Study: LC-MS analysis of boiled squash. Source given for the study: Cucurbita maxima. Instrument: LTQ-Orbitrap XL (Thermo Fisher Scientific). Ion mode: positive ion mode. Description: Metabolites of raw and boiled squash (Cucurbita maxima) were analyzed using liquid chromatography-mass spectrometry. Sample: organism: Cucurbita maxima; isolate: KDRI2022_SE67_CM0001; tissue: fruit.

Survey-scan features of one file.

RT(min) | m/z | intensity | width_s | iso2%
0.24 | 132.004 | 6.9e5 | 7 | -
0.35 | 145.035 | 3.3e5 | 37 | -
0.44 | 235.175 | 1.4e5 | 42 | -
0.50 | 171.149 | 6.2e5 | 14 | -
0.61 | 102.128 | 4.2e5 | 19 | -
0.94 | 132.004 | 5.4e5 | 19 | -
0.99 | 132.004 | 5.5e5 | 14 | -
1.05 | 102.128 | 4.3e5 | 19 | -
1.14 | 235.175 | 1.3e5 | 49 | -
1.26 | 132.004 | 5.1e5 | 21 | -
1.38 | 102.128 | 4.6e5 | 23 | -
1.38 | 132.004 | 4.4e5 | 14 | -
1.41 | 235.185 | 1.6e5 | 42 | -
1.43 | 171.149 | 6.8e5 | 46 | -
1.43 | 144.982 | 5.8e5 | 9 | -
1.43 | 235.175 | 1.4e5 | 37 | -
1.67 | 171.149 | 7.2e5 | 19 | -
1.78 | 102.128 | 4.6e5 | 31 | -
1.87 | 235.185 | 1.3e5 | 54 | -
1.87 | 235.175 | 1.3e5 | 30 | -
2.07 | 132.004 | 3.4e5 | 23 | -
2.19 | 102.128 | 4.4e5 | 65 | -
2.34 | 235.175 | 1.1e5 | 21 | -
2.51 | 132.004 | 2.9e5 | 11 | -
2.54 | 144.982 | 3.9e5 | 23 | -
2.54 | 141.959 | 2.3e5 | 19 | -
2.57 | 102.091 | 2.1e5 | 72 | -
2.57 | 235.175 | 1.1e5 | 33 | -
2.66 | 202.126 | 5.4e5 | 144 | -
2.98 | 235.176 | 1.1e5 | 9 | -
3.10 | 102.128 | 3.4e5 | 16 | -
3.10 | 141.959 | 2.3e5 | 80 | -
3.36 | 102.091 | 3.0e5 | 109 | -
3.48 | 102.128 | 3.1e5 | 30 | -
4.01 | 203.222 | 2.1e5 | 7 | -
4.07 | 102.115 | 6.2e5 | 13 | -
4.07 | 235.175 | 1.0e5 | 17 | -
4.07 | 266.148 | 8.5e4 | 32 | -
4.10 | 115.123 | 1.2e5 | 6 | -
4.10 | 551.351 | 1.0e5 | 39 | -
